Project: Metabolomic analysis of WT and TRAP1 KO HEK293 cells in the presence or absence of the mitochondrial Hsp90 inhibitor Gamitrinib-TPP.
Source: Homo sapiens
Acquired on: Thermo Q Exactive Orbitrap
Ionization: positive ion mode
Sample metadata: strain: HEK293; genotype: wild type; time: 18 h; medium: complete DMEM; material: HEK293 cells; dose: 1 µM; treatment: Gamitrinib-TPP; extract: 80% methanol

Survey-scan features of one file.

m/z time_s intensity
367.169 456 7.1e4
214.091 456 6.3e4
405.128 456 5.6e4
234.024 456 4.9e4
194.085 456 3.8e4
475.986 456 3.4e4
86.099 456 3.4e4
292.044 456 3.1e4
296.095 456 3.1e4
105.074 456 2.3e4
364.033 456 2.2e4
294.081 456 2.0e4
164.056 456 2.0e4
391.148 456 1.9e4
185.092 456 1.7e4
354.284 456 1.7e4
329.142 457 1.8e5
258.068 457 1.7e5
342.170 457 1.6e5
271.096 457 1.5e5
416.260 457 1.3e5
389.150 457 1.0e5
460.224 457 1.0e5
326.192 457 7.6e4
217.092 457 5.9e4
279.099 457 5.1e4
471.154 457 3.7e4
175.119 457 3.7e4
432.238 457 3.3e4
542.227 457 3.1e4
166.107 457 2.8e4
115.075 457 2.6e4
454.004 457 2.4e4
150.128 457 1.6e4
364.152 459 1.1e5
476.201 459 4.8e4
139.018 459 4.6e4
205.056 459 3.9e4
361.164 459 3.8e4
211.996 459 3.4e4
383.146 459 3.3e4
274.113 459 2.9e4
207.124 459 2.3e4
208.082 459 2.2e4
252.102 459 2.0e4
348.174 460 1.1e5
345.187 460 1.1e5
236.074 460 8.0e4
146.980 460 7.2e4
298.061 460 3.5e4
219.134 460 2.5e4
137.065 460 2.4e4
118.123 460 2.3e4
169.097 460 1.9e4
136.021 460 1.8e4
76.076 460 1.8e4
290.269 460 1.7e4
248.149 461 1.9e5
216.058 461 1.3e5
146.081 461 1.1e5
168.063 461 9.8e4
120.966 461 4.9e4
187.057 461 3.1e4
529.091 461 2.9e4
390.153 461 2.6e4
407.223 461 2.4e4
203.183 461 2.2e4
610.183 461 2.0e4
127.112 461 2.0e4
202.123 461 1.9e4
454.219 461 1.9e4
187.180 461 1.7e4
293.078 462 1.5e5
318.077 462 1.2e5
174.124 462 7.5e4
156.065 462 3.7e4
174.076 462 2.8e4
187.144 462 2.3e4
82.065 462 2.1e4
304.899 462 2.1e4
272.150 462 2.1e4
209.078 462 2.0e4
80.948 464 4.4e4
196.058 464 2.7e4
181.015 464 2.3e4
147.113 464 1.9e4
125.096 464 1.7e4
82.945 464 1.6e4
180.102 465 2.3e4
140.969 465 2.1e4
358.069 465 1.8e4
162.112 466 1.9e4
138.055 467 8.9e4
214.064 467 6.2e4
286.996 469 3.2e4
220.971 469 1.9e4
204.994 469 1.7e4
146.925 469 1.7e4
160.108 470 7.9e4
329.006 470 7.5e4
207.028 470 2.8e4
234.918 470 2.3e4
302.974 470 1.8e4
278.903 470 1.6e4
262.982 471 1.1e5
372.103 471 6.6e4
304.008 471 2.3e4
189.970 471 2.0e4
239.149 471 2.0e4
288.030 471 1.7e4
173.078 471 1.6e4
247.004 473 2.0e5
350.121 473 1.8e5
344.984 473 3.1e4
270.965 473 2.1e4
411.009 473 2.0e4
286.943 473 1.8e4
331.064 474 4.6e4
205.086 474 2.4e4
407.049 474 1.7e4
178.086 475 2.3e5
276.144 475 6.1e4
309.069 475 5.1e4
287.087 475 4.9e4
391.072 475 2.4e4
334.038 475 2.0e4
307.019 475 1.6e4
350.096 477 2.6e4
325.047 477 2.5e4
206.094 477 2.4e4
175.108 477 2.2e4
118.065 477 2.1e4
328.114 477 2.0e4
164.143 477 1.9e4
150.051 478 6.9e4
170.117 478 6.5e4
186.112 478 6.4e4
265.035 478 5.3e4
222.112 478 5.2e4
303.065 478 3.3e4
130.065 478 3.1e4
366.074 478 2.2e4
157.076 478 1.9e4
143.073 478 1.7e4
146.060 479 1.3e5
132.081 479 5.5e4
289.053 479 5.3e4
150.047 479 2.3e4
153.102 479 1.7e4
144.081 480 6.5e4
336.033 480 5.8e4
209.996 480 4.5e4
170.060 480 4.2e4
398.099 480 3.9e4
279.000 480 3.2e4
299.986 480 2.4e4
249.989 480 1.9e4
175.119 480 1.6e4
232.049 482 1.8e5
338.118 482 7.7e4
311.034 482 6.5e4
420.094 482 4.6e4
221.092 482 4.6e4
218.092 482 3.6e4
270.058 482 3.6e4
273.075 482 3.1e4
337.056 482 3.0e4
244.093 482 2.9e4
327.008 482 2.5e4
414.077 482 2.2e4
270.008 482 1.9e4
376.117 482 1.9e4
106.049 482 1.8e4
256.175 482 1.7e4
227.079 482 1.7e4
418.036 482 1.7e4
310.000 482 1.6e4
143.118 482 1.6e4
151.058 483 1.3e5
276.025 483 8.4e4
234.015 483 7.5e4
206.040 483 4.9e4
321.079 483 3.7e4
174.112 483 3.0e4
425.063 483 3.0e4
243.053 483 2.2e4
248.026 483 2.2e4
205.105 483 2.1e4
175.087 483 2.0e4
392.094 483 1.9e4
154.123 483 1.8e4
134.031 483 1.7e4
149.071 483 1.7e4
204.134 484 1.8e5
148.043 484 5.7e4
365.055 484 4.5e4
359.038 484 3.7e4
265.177 484 1.7e4
254.031 485 1.9e5
343.060 485 5.7e4
